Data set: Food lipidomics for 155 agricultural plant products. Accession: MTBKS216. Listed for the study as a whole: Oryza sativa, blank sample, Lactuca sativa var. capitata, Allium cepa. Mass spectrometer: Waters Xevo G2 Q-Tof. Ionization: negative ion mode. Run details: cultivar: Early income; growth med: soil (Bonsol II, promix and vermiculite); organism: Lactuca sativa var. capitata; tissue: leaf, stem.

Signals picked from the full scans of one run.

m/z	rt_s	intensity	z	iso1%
210.950	9	7.2e2	-	-
178.843	13	1.0e3	-	-
146.966	14	1.1e3	-	-
341.109	15	5.7e3	-	-
581.168	15	5.4e3	1	45
113.024	15	1.3e3	-	-
429.124	15	1.1e3	1	26
257.082	16	1.8e3	-	-
143.036	16	9.5e2	-	-
128.960	16	8.9e2	-	-
101.024	16	8.5e2	-	-
179.056	17	2.1e3	-	-
429.120	17	9.9e2	-	-
112.987	17	2.6e3	-	-
151.040	17	8.2e2	-	-
129.019	17	1.1e3	-	-
142.998	18	4.8e3	1	5
137.024	18	1.4e3	-	-
193.051	18	1.3e3	-	-
347.026	18	9.0e2	-	-
173.009	18	7.3e3	1	12
409.129	18	1.7e3	-	-
339.055	19	2.4e3	1	19
421.211	19	1.3e3	-	-
429.114	19	7.8e2	-	-
439.109	20	1.0e3	-	-
409.134	21	1.2e3	-	-
439.104	21	8.4e2	-	-
138.025	21	8.0e2	-	-
180.841	21	8.6e2	-	-
327.218	21	8.5e2	-	-
132.869	24	7.8e2	-	-
182.920	24	8.6e2	-	-
134.867	24	7.8e2	-	-
146.939	24	7.3e2	-	-
206.972	25	8.1e2	-	-
180.924	25	1.5e3	-	-
134.864	26	7.1e2	-	-
178.842	26	1.5e3	-	-
214.151	26	8.5e2	-	-
213.150	29	5.0e3	-	-
214.154	30	1.0e3	-	-
180.841	34	7.6e2	-	-
176.844	36	7.4e2	-	-
210.945	43	8.0e2	-	-
178.842	44	1.2e3	-	-
293.177	45	7.7e2	-	-
178.846	51	9.1e2	-	-
210.950	52	7.5e2	-	-
176.845	68	9.7e2	-	-
721.362	72	7.6e2	-	-
180.841	73	7.7e2	-	-
675.355	76	1.0e3	-	-
721.362	76	1.7e3	-	-
311.167	76	7.2e2	-	-
141.872	79	7.5e2	-	-
257.176	88	2.1e3	-	-
576.310	90	1.6e3	-	-
551.284	90	1.2e3	-	-
560.314	91	2.8e3	1	24
513.305	91	2.6e3	-	-
325.182	93	1.2e3	-	-
577.312	93	8.3e2	-	-
513.309	95	3.1e3	1	33
549.284	95	2.7e3	1	38
277.217	95	1.1e3	-	-
176.844	95	9.6e2	-	-
160.841	95	7.8e2	-	-
559.313	95	9.0e3	1	30
277.220	95	8.5e2	-	-
576.300	96	1.4e3	-	-
180.837	100	7.2e2	-	-
178.842	102	1.7e3	-	-
180.840	102	7.2e2	-	-
564.330	102	8.0e2	-	-
476.277	103	1.3e3	1	18
643.319	105	8.4e2	-	-
424.083	105	8.0e2	-	-
271.191	106	1.8e5	1	17
199.170	106	2.2e4	1	13
565.373	106	2.4e3	1	33
668.253	106	2.3e3	-	-
869.511	106	2.3e3	-	-
432.035	106	1.9e3	-	-
434.031	106	1.6e3	-	-
397.070	106	1.2e3	-	-
935.543	106	1.0e3	-	-
492.050	106	8.9e2	-	-
485.283	108	4.4e4	1	32
561.329	113	1.3e3	-	-
176.839	114	7.6e2	-	-
452.280	115	1.1e3	-	-
285.207	122	1.6e4	1	20
199.169	123	1.7e3	1	11
103.039	123	1.2e3	-	-
655.211	124	9.5e2	1	52
109.040	124	8.3e2	-	-
493.294	129	6.1e3	1	23
610.373	130	6.8e3	1	39
180.838	131	8.3e2	-	-
176.841	134	8.2e2	-	-
176.844	137	1.1e3	-	-
660.430	137	9.1e2	-	-
299.222	137	7.9e3	1	22
180.841	137	7.2e2	-	-
743.413	139	7.9e2	-	-
753.444	140	1.6e3	-	-
187.859	140	7.2e2	-	-
770.455	140	2.0e3	-	-
676.414	140	7.6e2	1	44
754.450	141	9.7e2	1	41
277.219	142	1.9e3	-	-
658.412	144	9.6e2	-	-
645.417	145	4.5e3	-	-
782.463	145	9.2e2	-	-
646.422	145	1.8e3	1	24
195.811	146	7.8e2	-	-
635.390	146	1.1e3	-	-
109.040	146	9.4e2	-	-
693.452	147	8.5e2	-	-
636.427	148	1.6e3	-	-
746.461	150	1.4e3	1	35
652.422	152	1.1e3	1	63
635.389	152	1.1e3	-	-
313.239	153	1.5e3	-	-
646.415	153	8.1e2	1	36
645.410	153	1.2e3	-	-
634.410	154	8.2e2	-	-
785.483	157	1.6e3	-	-
784.477	158	3.4e3	-	-
671.471	159	7.3e2	1	66
695.468	160	8.5e2	-	-
279.233	160	2.4e3	1	27
997.572	162	1.2e3	1	47
645.415	162	8.5e2	1	50
176.845	162	7.2e2	-	-
1003.533	163	7.7e2	-	-
967.566	163	1.3e3	-	-
176.845	166	9.4e2	-	-
328.254	166	7.6e2	-	-
327.253	167	1.7e3	-	-
760.478	167	2.5e3	1	46
798.492	167	7.3e2	1	70
695.460	171	1.0e3	1	29
840.530	173	7.8e2	-	-
255.233	173	2.4e3	-	-
180.840	173	7.1e2	-	-
856.535	174	4.5e3	-	-
840.543	174	1.0e3	1	64
857.537	174	2.4e3	1	29
671.477	175	1.0e3	-	-
806.510	176	8.7e2	-	-
695.461	176	7.3e2	-	-
805.514	176	1.8e3	1	34
180.838	176	8.1e2	-	-
851.517	177	2.6e3	-	-
341.270	177	1.7e3	-	-
841.494	177	1.6e3	-	-
789.519	177	1.0e3	1	53
835.523	177	3.6e3	1	45
852.516	177	1.8e3	1	48
843.492	177	8.3e2	-	-
825.492	178	1.4e3	1	60
197.808	178	1.1e3	-	-
195.811	178	8.6e2	-	-
109.041	178	7.7e2	-	-
197.809	179	1.1e3	-	-
605.410	179	7.2e2	-	-
858.544	179	9.1e2	-	-
829.517	179	8.1e2	-	-
176.841	182	9.1e2	-	-
693.454	182	8.0e2	-	-
671.466	182	8.2e2	-	-
695.464	183	7.9e2	-	-
823.466	184	1.2e3	1	45
946.612	184	1.2e3	1	84
858.549	185	1.1e4	1	46
842.554	185	2.4e3	-	-
956.512	185	7.5e2	1	42
811.476	186	9.2e2	-	-
811.464	187	1.4e3	-	-
843.555	187	1.0e3	-	-
836.530	188	8.0e2	-	-
1001.640	188	2.0e3	1	52
620.421	189	2.3e3	1	39
835.535	189	1.4e3	-	-
609.393	189	1.6e3	-	-
619.421	190	6.3e3	1	38
178.842	191	1.5e3	-	-
837.482	192	1.5e5	1	56
356.291	192	2.0e3	-	-
935.452	192	1.6e3	1	56
787.470	194	1.8e3	-	-
818.553	194	1.2e3	-	-
834.550	194	5.3e3	1	53
825.478	194	9.8e2	1	46
953.550	195	1.1e3	-	-
607.421	196	5.5e3	1	50
176.844	196	1.3e3	-	-
597.392	196	1.3e3	-	-
